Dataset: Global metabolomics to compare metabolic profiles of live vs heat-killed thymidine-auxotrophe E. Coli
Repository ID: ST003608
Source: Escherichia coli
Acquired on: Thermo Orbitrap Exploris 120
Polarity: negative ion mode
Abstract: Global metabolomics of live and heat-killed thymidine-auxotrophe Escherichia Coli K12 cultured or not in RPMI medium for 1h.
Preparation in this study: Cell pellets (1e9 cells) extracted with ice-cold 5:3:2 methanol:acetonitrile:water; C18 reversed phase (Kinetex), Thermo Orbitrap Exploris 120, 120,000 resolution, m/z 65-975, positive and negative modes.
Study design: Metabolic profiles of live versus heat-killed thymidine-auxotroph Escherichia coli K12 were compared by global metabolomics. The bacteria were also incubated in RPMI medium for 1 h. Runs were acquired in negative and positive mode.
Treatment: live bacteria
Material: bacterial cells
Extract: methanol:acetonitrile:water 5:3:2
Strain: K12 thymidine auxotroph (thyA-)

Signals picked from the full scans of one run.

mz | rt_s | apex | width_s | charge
534.354 | 223 | 1.5e5 | 4 | -
169.016 | 223 | 1.4e5 | 6 | -
719.606 | 223 | 1.3e5 | 2 | -
189.059 | 223 | 1.3e5 | 2 | -
407.060 | 223 | 1.3e5 | 2 | -
792.574 | 223 | 1.2e5 | 3 | -
726.589 | 223 | 1.2e5 | 4 | -
280.974 | 223 | 1.2e5 | 4 | -
724.582 | 223 | 1.1e5 | 2 | -
395.239 | 223 | 1.0e5 | 4 | -
743.542 | 223 | 8.8e4 | 3 | -
259.119 | 223 | 8.2e4 | 4 | -
539.326 | 223 | 7.5e4 | 3 | -
276.054 | 223 | 6.9e5 | 10 | -
165.019 | 223 | 5.3e5 | 4 | -
353.032 | 223 | 5.2e5 | 3 | 1
772.466 | 223 | 4.2e5 | 6 | -
152.884 | 223 | 4.2e5 | 2 | -
335.021 | 223 | 4.1e5 | 24 | -
804.410 | 223 | 4.0e5 | 2 | 1
425.185 | 223 | 3.7e5 | 4 | -
268.059 | 223 | 3.5e5 | 3 | -
470.152 | 223 | 3.3e5 | 2 | -
725.626 | 223 | 3.1e5 | 6 | 1
108.902 | 223 | 3.0e5 | 11 | -
796.587 | 223 | 2.7e5 | 2 | -
435.044 | 223 | 2.6e5 | 1 | -
169.834 | 223 | 1.9e5 | 4 | -
341.109 | 223 | 1.9e5 | 2 | -
760.467 | 223 | 1.9e5 | 2 | -
788.498 | 223 | 1.7e5 | 2 | -
174.887 | 223 | 1.7e5 | 4 | -
263.950 | 223 | 1.6e5 | 4 | -
794.580 | 223 | 1.5e5 | 4 | -
798.591 | 223 | 1.5e5 | 1 | -
720.435 | 223 | 1.5e5 | 2 | -
401.130 | 223 | 1.5e5 | 2 | -
187.061 | 223 | 1.5e5 | 4 | -
145.033 | 223 | 1.4e5 | 5 | -
864.365 | 223 | 1.4e5 | 3 | -
315.254 | 223 | 1.3e5 | 3 | -
85.029 | 223 | 1.0e5 | 6 | -
171.048 | 223 | 1.0e5 | 11 | -
473.385 | 223 | 6.5e5 | 6 | 1
96.922 | 223 | 5.7e5 | 3 | -
150.887 | 223 | 5.2e5 | 2 | -
417.341 | 223 | 2.9e5 | 3 | -
173.082 | 223 | 2.3e5 | 3 | -
641.572 | 223 | 2.2e5 | 5 | -
215.033 | 223 | 1.8e5 | 2 | -
287.994 | 223 | 1.7e5 | 16 | -
174.042 | 223 | 1.6e5 | 6 | -
704.593 | 223 | 1.4e5 | 5 | -
151.040 | 223 | 1.4e5 | 3 | -
245.103 | 223 | 1.3e5 | 1 | -
207.106 | 223 | 1.2e5 | 2 | -
175.043 | 223 | 1.1e5 | 3 | -
403.325 | 223 | 1.1e5 | 5 | -
273.134 | 223 | 8.9e4 | 2 | -
77.955 | 223 | 8.7e4 | 7 | -
283.126 | 223 | 8.3e4 | 2 | -
324.231 | 223 | 7.6e4 | 2 | -
465.308 | 223 | 7.5e4 | 5 | -
331.284 | 224 | 5.3e5 | 2 | 1
210.842 | 224 | 3.6e5 | 3 | -
239.094 | 224 | 3.6e5 | 4 | -
617.482 | 224 | 3.2e5 | 4 | 1
103.040 | 224 | 3.0e5 | 26 | -
547.422 | 224 | 2.7e5 | 3 | 1
167.836 | 224 | 2.5e5 | 3 | -
164.839 | 224 | 2.5e5 | 2 | -
284.268 | 224 | 2.4e5 | 15 | -
579.358 | 224 | 2.3e5 | 4 | 1
361.278 | 224 | 2.3e5 | 3 | -
449.294 | 224 | 2.2e5 | 4 | 1
212.839 | 224 | 2.1e5 | 2 | -
208.845 | 224 | 2.1e5 | 3 | -
284.775 | 224 | 2.1e5 | 3 | -
154.881 | 224 | 2.0e5 | 2 | -
121.030 | 224 | 2.0e5 | 6 | -
119.947 | 224 | 2.0e5 | 4 | -
161.028 | 224 | 1.6e5 | 2 | -
301.095 | 224 | 1.5e5 | 3 | -
281.249 | 224 | 1.4e5 | 13 | -
97.328 | 224 | 1.4e5 | 4 | -
411.170 | 224 | 1.3e5 | 2 | -
201.077 | 224 | 1.3e5 | 2 | -
461.349 | 224 | 1.3e5 | 4 | -
349.073 | 224 | 1.1e5 | 1 | -
269.249 | 224 | 1.1e5 | 12 | -
203.092 | 224 | 1.1e5 | 4 | -
306.197 | 224 | 1.1e5 | 3 | -
222.121 | 224 | 9.7e4 | 2 | -
132.868 | 224 | 9.7e4 | 6 | -
253.093 | 224 | 7.1e4 | 2 | -
187.098 | 224 | 4.5e5 | 3 | -
281.129 | 224 | 2.2e5 | 3 | -
402.689 | 224 | 9.6e4 | 2 | -
198.954 | 224 | 8.0e4 | 2 | -
270.798 | 224 | 5.9e5 | 3 | -
